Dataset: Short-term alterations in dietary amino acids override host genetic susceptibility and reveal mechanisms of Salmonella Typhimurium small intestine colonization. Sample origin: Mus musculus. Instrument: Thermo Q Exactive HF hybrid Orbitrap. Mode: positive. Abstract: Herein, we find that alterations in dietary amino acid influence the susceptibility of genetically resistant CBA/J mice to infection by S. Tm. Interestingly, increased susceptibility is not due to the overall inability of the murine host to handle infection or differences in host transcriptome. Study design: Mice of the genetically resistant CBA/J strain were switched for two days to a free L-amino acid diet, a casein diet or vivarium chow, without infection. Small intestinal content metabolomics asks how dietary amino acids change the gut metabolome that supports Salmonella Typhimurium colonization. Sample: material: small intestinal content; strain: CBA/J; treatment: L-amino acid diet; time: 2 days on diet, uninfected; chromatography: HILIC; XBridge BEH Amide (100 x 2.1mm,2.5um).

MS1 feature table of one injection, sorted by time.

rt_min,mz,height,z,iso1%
3.69,185.1325,8.0e5,-,-
3.69,183.1169,1.4e6,-,-
3.69,536.4723,7.7e5,-,-
3.69,129.0740,4.5e5,-,-
3.70,126.0219,1.5e6,-,-
3.70,130.0975,1.1e6,-,-
3.70,464.2631,9.3e5,1,41
3.70,155.0855,9.9e5,-,-
3.70,515.3158,9.6e5,-,-
3.71,142.0778,8.4e5,-,-
3.71,159.1169,8.1e5,-,-
3.71,181.1011,4.7e5,-,-
3.71,1041.6059,2.0e6,1,26
3.71,105.0699,9.7e5,-,-
3.71,533.0944,6.4e5,-,-
3.72,119.0855,8.0e5,-,-
3.72,118.0650,5.0e5,-,-
3.72,145.1012,9.3e5,-,-
3.72,129.0698,7.1e5,-,-
3.72,534.3690,4.5e5,-,-
3.73,171.1168,9.1e5,-,-
3.73,167.0856,4.2e5,-,-
3.73,104.1070,1.8e6,-,-
3.73,143.0856,1.2e6,-,-
3.73,131.0855,7.5e5,-,-
3.73,537.3368,6.5e5,-,-
3.73,179.0856,6.1e5,-,-
3.73,537.4701,6.1e5,-,-
3.73,1031.5262,4.7e5,-,-
3.73,147.1168,4.6e5,-,-
3.73,117.0697,4.6e5,-,-
3.74,1049.1181,3.0e6,-,-
3.74,1032.0915,1.9e6,-,-
3.74,519.2978,1.5e6,-,-
3.74,128.0620,1.1e6,-,-
3.74,133.5798,1.5e6,-,-
3.74,223.1481,4.9e5,-,-
3.75,533.2879,1.8e6,1,39
3.75,500.2947,2.7e6,-,-
3.75,185.0961,4.3e5,-,-
3.75,533.2947,2.5e6,1,29
3.75,157.1012,1.5e6,-,-
3.75,114.7304,1.2e6,-,-
3.75,1033.0920,8.1e5,-,-
3.75,501.2877,8.0e5,-,-
3.75,210.1358,5.5e5,-,-
3.75,116.6223,4.0e5,-,-
3.75,124.5700,3.9e5,-,-
3.76,530.2197,1.7e6,-,-
3.76,536.4585,1.6e6,-,-
3.76,337.2524,1.6e6,-,-
3.76,91.0545,1.3e6,-,-
3.76,169.1012,9.4e5,-,-
3.76,116.5108,7.4e5,-,-
3.76,213.1638,6.7e5,-,-
3.76,129.0725,6.2e5,-,-
3.76,197.1325,5.5e5,-,-
3.76,537.3372,5.3e5,-,-
3.76,531.2143,5.1e5,-,-
3.76,133.1011,5.1e5,-,-
3.76,534.3591,7.3e5,-,-
3.76,156.0934,4.9e5,-,-
3.76,165.0700,4.1e5,-,-
3.77,126.0219,1.8e6,-,-
3.77,208.0638,9.8e5,-,-
3.77,319.2419,9.3e5,-,-
3.77,159.1169,8.4e5,-,-
3.77,115.0541,6.0e5,-,-
3.78,114.6190,2.2e6,-,-
3.78,1035.5945,1.3e6,-,-
3.78,194.1091,4.1e5,-,-
3.78,516.3209,6.0e5,-,-
3.78,498.2667,4.6e5,-,-
3.78,534.3682,3.8e5,-,-
3.79,464.2738,9.6e5,-,-
3.79,211.1481,6.5e5,-,-
3.79,199.1482,1.1e6,-,-
3.79,533.3766,1.0e6,-,-
3.79,533.2784,8.0e5,-,-
3.80,227.1430,1.5e6,-,-
3.80,141.0699,8.6e5,-,-
3.80,534.3592,6.1e5,-,-
3.82,237.1638,4.0e5,-,-
3.82,825.5075,5.3e5,-,-
3.85,533.2588,5.8e5,-,-
3.85,533.2678,4.0e5,-,-
3.86,533.3492,3.0e6,-,-
3.88,125.0709,4.0e5,-,-
3.89,532.3138,1.0e6,-,-
3.90,104.3777,6.1e5,-,-
3.90,316.2230,1.9e6,-,-
3.90,103.8385,1.4e6,-,-
3.90,104.3765,1.4e6,-,-
3.91,538.2807,1.2e6,1,33
3.91,534.3057,4.4e5,-,-
3.91,103.8373,7.5e5,-,-
3.92,531.3099,3.1e6,-,-
3.92,444.1863,5.2e5,-,-
3.92,207.2068,4.5e5,-,-
3.92,105.1041,2.8e6,-,-
